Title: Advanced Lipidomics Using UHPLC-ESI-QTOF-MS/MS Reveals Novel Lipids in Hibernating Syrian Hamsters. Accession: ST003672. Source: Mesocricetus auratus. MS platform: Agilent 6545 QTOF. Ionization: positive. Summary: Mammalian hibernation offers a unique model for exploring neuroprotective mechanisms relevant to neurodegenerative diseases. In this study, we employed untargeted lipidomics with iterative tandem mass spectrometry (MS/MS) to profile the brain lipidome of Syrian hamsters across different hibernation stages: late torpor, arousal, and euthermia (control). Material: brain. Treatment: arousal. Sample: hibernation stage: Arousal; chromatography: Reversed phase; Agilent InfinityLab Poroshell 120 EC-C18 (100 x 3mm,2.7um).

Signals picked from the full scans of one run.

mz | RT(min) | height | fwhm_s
702.543 | 11.14 | 6.4e4 | 10
724.525 | 11.14 | 1.3e4 | 10
760.592 | 11.14 | 9.0e3 | 15
812.697 | 11.14 | 8.8e3 | 8
754.619 | 11.23 | 3.6e4 | 7
794.612 | 11.24 | 1.7e5 | 9
830.683 | 11.28 | 6.8e4 | 8
838.632 | 11.28 | 1.1e4 | 9
429.289 | 11.28 | 6.0e3 | 13
854.525 | 11.28 | 4.8e3 | 11
786.613 | 11.29 | 9.6e4 | 6
856.699 | 11.29 | 8.3e4 | 5
772.627 | 11.29 | 6.7e4 | 10
798.645 | 11.29 | 2.9e4 | 7
780.634 | 11.29 | 2.2e4 | 7
696.650 | 11.29 | 1.3e4 | 12
395.305 | 11.29 | 9.4e3 | 9
409.321 | 11.29 | 8.3e3 | 11
443.305 | 11.29 | 7.6e3 | 10
725.582 | 11.29 | 7.3e3 | 7
423.336 | 11.29 | 7.2e3 | 10
684.556 | 11.29 | 6.3e3 | 8
457.321 | 11.29 | 5.2e3 | 11
689.512 | 11.29 | 4.7e3 | 8
728.560 | 11.31 | 4.2e5 | 8
820.629 | 11.31 | 1.9e5 | 6
750.541 | 11.31 | 7.9e4 | 9
810.611 | 11.31 | 4.4e4 | 6
772.522 | 11.31 | 2.7e4 | 9
836.605 | 11.31 | 7.9e3 | 5
752.560 | 11.34 | 2.4e5 | 6
774.541 | 11.34 | 5.2e4 | 6
796.522 | 11.34 | 1.5e4 | 8
624.606 | 11.36 | 2.6e6 | 6
566.551 | 11.36 | 3.2e5 | 6
588.533 | 11.36 | 2.4e5 | 6
548.541 | 11.36 | 1.9e5 | 6
1154.076 | 11.36 | 2.6e4 | 5
604.506 | 11.36 | 1.5e4 | 7
675.566 | 11.39 | 5.9e3 | 6
759.639 | 11.41 | 2.0e5 | 7
781.621 | 11.41 | 2.4e4 | 7
634.540 | 11.41 | 2.3e4 | 6
639.496 | 11.41 | 1.9e4 | 6
655.469 | 11.41 | 5.1e3 | 7
778.574 | 11.43 | 1.6e4 | 7
762.603 | 11.44 | 1.2e6 | 6
784.583 | 11.44 | 7.8e4 | 6
866.586 | 11.44 | 7.2e3 | 7
800.556 | 11.44 | 7.0e3 | 8
820.655 | 11.46 | 3.6e5 | 6
838.632 | 11.46 | 7.5e4 | 6
896.685 | 11.46 | 1.8e4 | 7
785.653 | 11.46 | 1.7e4 | 6
860.614 | 11.46 | 5.4e3 | 7
667.646 | 11.48 | 7.5e3 | 10
824.661 | 11.49 | 1.6e4 | 6
806.648 | 11.49 | 1.2e4 | 7
882.713 | 11.49 | 7.9e3 | 6
862.625 | 11.49 | 5.4e3 | 7
778.617 | 11.51 | 9.0e4 | 5
814.688 | 11.51 | 4.9e4 | 4
756.635 | 11.51 | 4.0e4 | 5
660.556 | 11.51 | 3.9e4 | 5
754.575 | 11.51 | 3.0e4 | 14
665.512 | 11.51 | 2.2e4 | 6
701.582 | 11.51 | 9.4e3 | 5
776.556 | 11.51 | 8.1e3 | 15
738.624 | 11.51 | 6.5e3 | 5
681.485 | 11.51 | 6.3e3 | 6
794.591 | 11.51 | 5.8e3 | 6
788.619 | 11.54 | 3.9e6 | 7
846.672 | 11.54 | 1.4e6 | 7
796.586 | 11.54 | 8.7e4 | 5
650.620 | 11.54 | 4.9e4 | 6
804.629 | 11.54 | 3.4e4 | 9
840.703 | 11.54 | 2.1e4 | 5
818.571 | 11.54 | 1.9e4 | 4
782.650 | 11.54 | 1.5e4 | 5
828.692 | 11.54 | 1.3e4 | 4
592.566 | 11.54 | 1.0e4 | 5
811.100 | 11.54 | 1.0e4 | 6
895.576 | 11.54 | 8.7e3 | 7
1576.223 | 11.54 | 8.4e3 | 5
854.638 | 11.54 | 8.1e3 | 5
840.553 | 11.54 | 6.4e3 | 4
614.548 | 11.54 | 5.8e3 | 6
574.554 | 11.54 | 5.1e3 | 5
810.600 | 11.56 | 3.5e5 | 7
826.572 | 11.56 | 1.9e4 | 7
892.601 | 11.56 | 1.9e4 | 7
568.335 | 11.56 | 6.1e3 | 7
814.634 | 11.59 | 3.3e5 | 6
872.686 | 11.59 | 1.0e5 | 5
836.614 | 11.59 | 2.3e4 | 6
811.669 | 11.59 | 1.6e4 | 5
796.628 | 11.61 | 1.4e5 | 4
774.646 | 11.61 | 6.8e4 | 4
758.221 | 11.61 | 1.9e4 | 5
832.698 | 11.61 | 1.9e4 | 5
799.248 | 11.61 | 1.9e4 | 5
430.389 | 11.61 | 4.8e3 | 419
746.570 | 11.63 | 1.0e5 | 5
822.643 | 11.63 | 4.4e4 | 5
768.551 | 11.63 | 2.3e4 | 6
739.569 | 11.63 | 2.0e4 | 5
800.660 | 11.63 | 1.9e4 | 6
790.534 | 11.63 | 9.1e3 | 5
734.613 | 11.63 | 9.1e3 | 5
844.606 | 11.63 | 8.9e3 | 17
858.713 | 11.63 | 7.9e3 | 5
866.719 | 11.64 | 3.3e4 | 5
808.663 | 11.64 | 1.6e4 | 6
716.557 | 11.64 | 7.2e3 | 6
936.618 | 11.64 | 4.7e3 | 4
830.647 | 11.66 | 5.5e4 | 5
772.585 | 11.66 | 5.3e4 | 5
808.629 | 11.66 | 3.8e4 | 5
626.619 | 11.66 | 1.7e4 | 5
794.567 | 11.66 | 1.4e4 | 6
778.573 | 11.66 | 1.2e4 | 5
786.645 | 11.66 | 1.1e4 | 6
768.635 | 11.66 | 9.6e3 | 5
844.697 | 11.66 | 7.9e3 | 5
816.549 | 11.66 | 6.2e3 | 6
568.564 | 11.66 | 5.3e3 | 4
834.644 | 11.68 | 6.9e4 | 4
801.658 | 11.68 | 2.9e4 | 6
812.660 | 11.68 | 2.3e4 | 4
794.650 | 11.68 | 1.6e4 | 5
870.714 | 11.68 | 1.3e4 | 4
742.576 | 11.68 | 7.5e3 | 6
845.609 | 11.68 | 4.9e3 | 16
765.584 | 11.69 | 2.6e4 | 5
760.629 | 11.69 | 1.3e4 | 4
830.706 | 11.69 | 1.1e4 | 3
391.284 | 11.69 | 6.4e3 | 50
852.690 | 11.69 | 4.7e3 | 5
761.652 | 11.71 | 3.5e4 | 5
780.632 | 11.73 | 8.5e4 | 4
758.651 | 11.73 | 4.1e4 | 5
816.704 | 11.73 | 4.0e4 | 4
623.620 | 11.73 | 3.5e4 | 5
638.619 | 11.73 | 2.4e4 | 5
368.425 | 11.73 | 1.6e4 | 47
787.667 | 11.73 | 9.5e3 | 4
848.659 | 11.73 | 9.0e3 | 4
565.566 | 11.73 | 8.5e3 | 8
840.648 | 11.73 | 7.9e3 | 8
805.679 | 11.73 | 6.8e3 | 5
827.673 | 11.73 | 5.3e3 | 5
826.676 | 11.73 | 4.8e3 | 5
806.648 | 11.74 | 1.8e4 | 5
784.663 | 11.74 | 9.8e3 | 4
842.718 | 11.74 | 8.8e3 | 4
482.405 | 11.74 | 7.2e3 | 421
815.715 | 11.74 | 5.3e3 | 4
526.431 | 11.74 | 5.2e3 | 426
806.606 | 11.76 | 1.6e4 | 7
642.545 | 11.76 | 6.7e3 | 4
828.587 | 11.76 | 5.5e3 | 6
836.694 | 11.76 | 5.3e3 | 4
526.519 | 11.78 | 1.4e4 | 8
776.621 | 11.78 | 9.9e3 | 5
438.379 | 11.78 | 6.0e3 | 458
799.667 | 11.78 | 6.0e3 | 5
780.591 | 11.79 | 2.3e5 | 4
548.504 | 11.79 | 1.6e5 | 5
802.572 | 11.79 | 6.4e4 | 4
807.600 | 11.79 | 2.9e4 | 5
824.554 | 11.79 | 2.7e4 | 4
818.648 | 11.79 | 1.8e4 | 4
475.414 | 11.79 | 1.7e4 | 5
668.561 | 11.79 | 1.2e4 | 5
589.530 | 11.79 | 1.1e4 | 6
796.664 | 11.79 | 7.4e3 | 5
906.556 | 11.79 | 5.3e3 | 4
419.351 | 11.79 | 5.1e3 | 5
746.605 | 11.79 | 5.0e3 | 6
673.518 | 11.79 | 4.9e3 | 5
802.635 | 11.81 | 2.1e4 | 5
704.558 | 11.81 | 5.7e3 | 4
691.527 | 11.83 | 1.8e4 | 3
730.576 | 11.84 | 2.7e5 | 5
752.557 | 11.84 | 5.8e4 | 4
686.572 | 11.84 | 3.6e4 | 4
772.621 | 11.84 | 1.8e4 | 6
774.538 | 11.84 | 1.7e4 | 4
589.461 | 11.84 | 1.1e4 | 28
836.658 | 11.84 | 7.5e3 | 4
728.599 | 11.84 | 5.1e3 | 5
884.732 | 11.86 | 6.7e5 | 4
826.679 | 11.86 | 6.7e5 | 5
808.668 | 11.86 | 4.9e5 | 5
858.716 | 11.86 | 3.8e5 | 4
800.662 | 11.86 | 3.7e5 | 5
782.652 | 11.86 | 2.9e5 | 5
798.638 | 11.86 | 2.5e4 | 4
748.622 | 11.86 | 2.4e4 | 5
664.625 | 11.86 | 1.6e4 | 5
646.612 | 11.86 | 1.4e4 | 4
638.608 | 11.86 | 9.1e3 | 5
620.597 | 11.86 | 8.4e3 | 8
830.677 | 11.86 | 6.7e3 | 5
856.690 | 11.86 | 6.5e3 | 4
848.661 | 11.88 | 7.1e5 | 5
822.645 | 11.88 | 4.3e5 | 5
756.592 | 11.88 | 3.7e5 | 5
774.638 | 11.88 | 7.7e4 | 5
778.572 | 11.88 | 5.4e4 | 6
814.644 | 11.88 | 5.0e4 | 4
864.633 | 11.88 | 2.6e4 | 5
838.618 | 11.88 | 1.4e4 | 4
644.561 | 11.88 | 1.3e4 | 5
866.658 | 11.88 | 1.2e4 | 6
670.577 | 11.88 | 1.1e4 | 5
930.661 | 11.88 | 8.6e3 | 6
904.645 | 11.88 | 5.0e3 | 5
577.519 | 11.89 | 1.4e4 | 4
800.554 | 11.89 | 1.2e4 | 7
662.572 | 11.91 | 2.3e5 | 5
667.527 | 11.91 | 1.2e5 | 6
873.267 | 11.91 | 1.1e5 | 4
832.240 | 11.91 | 4.9e4 | 4
834.239 | 11.91 | 3.0e4 | 6
617.512 | 11.91 | 2.3e4 | 4
612.556 | 11.91 | 2.2e4 | 5
683.501 | 11.91 | 1.9e4 | 4
627.534 | 11.91 | 1.3e4 | 4
640.587 | 11.91 | 1.2e4 | 25
341.304 | 11.91 | 9.2e3 | 6
652.636 | 11.93 | 3.2e5 | 4
594.582 | 11.93 | 5.0e4 | 4
576.571 | 11.93 | 3.1e4 | 4
782.606 | 11.93 | 2.7e4 | 5
616.564 | 11.93 | 1.9e4 | 4
703.598 | 11.93 | 1.4e4 | 7
804.588 | 11.93 | 8.7e3 | 5
643.527 | 11.93 | 6.1e3 | 4
603.533 | 11.93 | 5.6e3 | 5
832.666 | 11.94 | 6.9e5 | 4
868.737 | 11.94 | 5.9e5 | 4
810.683 | 11.94 | 5.4e5 | 4
792.671 | 11.94 | 7.2e4 | 4
835.668 | 11.94 | 7.0e4 | 5
806.648 | 11.94 | 4.8e4 | 4
678.651 | 11.94 | 3.8e4 | 5
784.665 | 11.94 | 3.8e4 | 4
842.719 | 11.94 | 3.6e4 | 4
638.572 | 11.94 | 1.0e4 | 5
581.561 | 11.94 | 1.0e4 | 20
914.666 | 11.94 | 9.7e3 | 4
646.578 | 11.94 | 7.3e3 | 3
648.627 | 11.94 | 6.2e3 | 3
766.654 | 11.94 | 5.8e3 | 3
522.597 | 11.94 | 5.4e3 | 22
813.686 | 11.96 | 4.0e5 | 4
787.669 | 11.96 | 3.4e4 | 4
113.107 | 11.96 | 2.0e4 | 388
695.676 | 11.96 | 7.8e3 | 4
917.665 | 11.96 | 5.6e3 | 4
802.678 | 11.98 | 4.3e5 | 3
824.660 | 11.98 | 4.2e5 | 4
850.675 | 11.98 | 1.3e5 | 4
860.730 | 11.98 | 1.2e5 | 3
828.693 | 11.98 | 1.2e5 | 4
704.666 | 11.98 | 8.1e4 | 4
790.632 | 11.98 | 4.3e4 | 5
886.745 | 11.98 | 3.5e4 | 4
668.619 | 11.98 | 2.1e4 | 22
640.623 | 11.98 | 1.8e4 | 4
774.601 | 11.98 | 1.0e4 | 4
906.661 | 11.98 | 1.0e4 | 4
838.630 | 11.98 | 9.9e3 | 7
666.638 | 11.98 | 6.3e3 | 5
816.649 | 11.99 | 1.6e5 | 5
874.702 | 11.99 | 5.5e4 | 4
873.733 | 11.99 | 3.5e4 | 3
862.674 | 11.99 | 2.3e4 | 5
840.636 | 11.99 | 2.1e4 | 4
840.692 | 11.99 | 1.4e4 | 4
800.617 | 11.99 | 1.4e4 | 4
767.600 | 11.99 | 1.2e4 | 4
822.681 | 11.99 | 1.0e4 | 3
762.644 | 11.99 | 9.2e3 | 4
744.590 | 11.99 | 6.4e3 | 5
755.616 | 11.99 | 4.8e3 | 14
836.662 | 12.01 | 2.3e5 | 4
796.667 | 12.01 | 6.9e4 | 4
842.663 | 12.01 | 5.5e4 | 5
900.716 | 12.01 | 1.7e4 | 5
793.617 | 12.01 | 1.2e4 | 4
918.665 | 12.01 | 5.7e3 | 7
864.646 | 12.01 | 5.0e3 | 6
721.508 | 12.03 | 2.9e5 | 22
808.622 | 12.03 | 1.3e4 | 5
654.650 | 12.03 | 8.2e3 | 4
830.603 | 12.03 | 4.8e3 | 5
834.681 | 12.04 | 1.9e5 | 4
812.698 | 12.04 | 1.2e5 | 4
870.751 | 12.04 | 1.0e5 | 4
808.664 | 12.04 | 4.3e4 | 4
786.681 | 12.04 | 2.8e4 | 3
844.734 | 12.04 | 2.1e4 | 4
947.287 | 12.06 | 1.3e5 | 3
663.454 | 12.06 | 8.5e4 | 24
906.259 | 12.06 | 3.4e4 | 3
846.679 | 12.06 | 1.4e4 | 3
515.413 | 12.06 | 8.4e3 | 35
764.573 | 12.06 | 6.8e3 | 16
685.435 | 12.06 | 5.3e3 | 12
865.722 | 12.06 | 5.3e3 | 7
815.700 | 12.08 | 6.4e4 | 5
837.683 | 12.08 | 1.6e4 | 4
820.663 | 12.08 | 1.3e4 | 4
692.666 | 12.08 | 1.2e4 | 6
141.139 | 12.08 | 1.2e4 | 377
666.645 | 12.08 | 8.3e3 | 7
667.645 | 12.08 | 6.0e3 | 18
651.651 | 12.09 | 1.7e4 | 5
672.592 | 12.09 | 1.0e4 | 5
789.684 | 12.09 | 8.1e3 | 4
156.138 | 12.09 | 7.8e3 | 405
593.597 | 12.09 | 5.0e3 | 6
838.676 | 12.11 | 7.7e4 | 4
816.696 | 12.11 | 7.1e4 | 5
876.690 | 12.11 | 1.7e4 | 4
696.649 | 12.11 | 8.4e3 | 26
818.698 | 12.11 | 8.2e3 | 4
833.700 | 12.11 | 7.9e3 | 6
854.705 | 12.11 | 6.6e3 | 5
854.649 | 12.11 | 6.0e3 | 4
801.681 | 12.11 | 5.2e3 | 4
850.676 | 12.13 | 5.8e5 | 4
828.694 | 12.13 | 2.0e5 | 4
886.747 | 12.13 | 1.8e5 | 4
810.683 | 12.13 | 1.6e5 | 4
758.606 | 12.13 | 1.3e5 | 4
784.622 | 12.13 | 5.4e4 | 5
866.648 | 12.13 | 3.6e4 | 4
780.588 | 12.13 | 3.5e4 | 5
806.603 | 12.13 | 1.5e4 | 6
802.569 | 12.13 | 1.3e4 | 5
932.677 | 12.13 | 1.1e4 | 5
872.653 | 12.13 | 5.0e3 | 4
573.466 | 12.14 | 3.7e4 | 27
554.551 | 12.16 | 4.4e4 | 6
532.439 | 12.16 | 1.4e4 | 34
800.654 | 12.16 | 6.1e3 | 6
647.459 | 12.18 | 8.5e4 | 4
645.542 | 12.18 | 1.8e4 | 4
640.588 | 12.18 | 1.2e4 | 5
661.516 | 12.18 | 7.6e3 | 5
822.678 | 12.18 | 6.8e3 | 7
605.550 | 12.18 | 5.5e3 | 4
537.395 | 12.18 | 5.1e3 | 22
860.698 | 12.18 | 4.9e3 | 4
834.680 | 12.19 | 1.0e5 | 4
1021.305 | 12.19 | 4.0e4 | 4
813.700 | 12.19 | 2.3e4 | 4
870.750 | 12.19 | 2.1e4 | 5
980.277 | 12.19 | 1.0e4 | 4
794.686 | 12.19 | 7.9e3 | 3
706.684 | 12.21 | 4.3e5 | 4
648.629 | 12.21 | 6.0e4 | 4
670.611 | 12.21 | 4.2e4 | 4
680.666 | 12.21 | 2.7e4 | 4
630.618 | 12.21 | 2.7e4 | 4
686.584 | 12.21 | 7.0e3 | 4
622.613 | 12.21 | 5.3e3 | 3
802.668 | 12.23 | 9.0e3 | 6
852.691 | 12.24 | 1.4e5 | 4
830.708 | 12.24 | 8.2e4 | 4
609.593 | 12.24 | 1.1e4 | 16
795.632 | 12.24 | 9.6e3 | 5
868.663 | 12.24 | 9.5e3 | 4
888.760 | 12.24 | 9.5e3 | 4
130.159 | 12.24 | 9.4e3 | 418
821.646 | 12.24 | 5.7e3 | 4
668.652 | 12.24 | 5.4e3 | 4
790.676 | 12.24 | 5.0e3 | 6
934.692 | 12.24 | 4.8e3 | 4
864.690 | 12.26 | 1.2e4 | 4
878.816 | 12.26 | 8.8e3 | 6
836.695 | 12.29 | 4.9e4 | 5
814.713 | 12.29 | 2.5e4 | 4
815.706 | 12.29 | 1.7e4 | 6
872.765 | 12.29 | 1.4e4 | 5
870.694 | 12.29 | 9.4e3 | 6
844.679 | 12.31 | 1.5e4 | 7
708.697 | 12.31 | 1.3e4 | 4
628.374 | 12.31 | 9.7e3 | 5
1095.323 | 12.33 | 1.9e4 | 4
1054.296 | 12.33 | 5.1e3 | 4
624.617 | 12.33 | 4.9e3 | 27
720.697 | 12.34 | 6.6e3 | 3
694.682 | 12.36 | 9.5e3 | 4
786.637 | 12.39 | 1.0e4 | 5
817.714 | 12.39 | 5.4e3 | 6
812.653 | 12.39 | 4.9e3 | 4
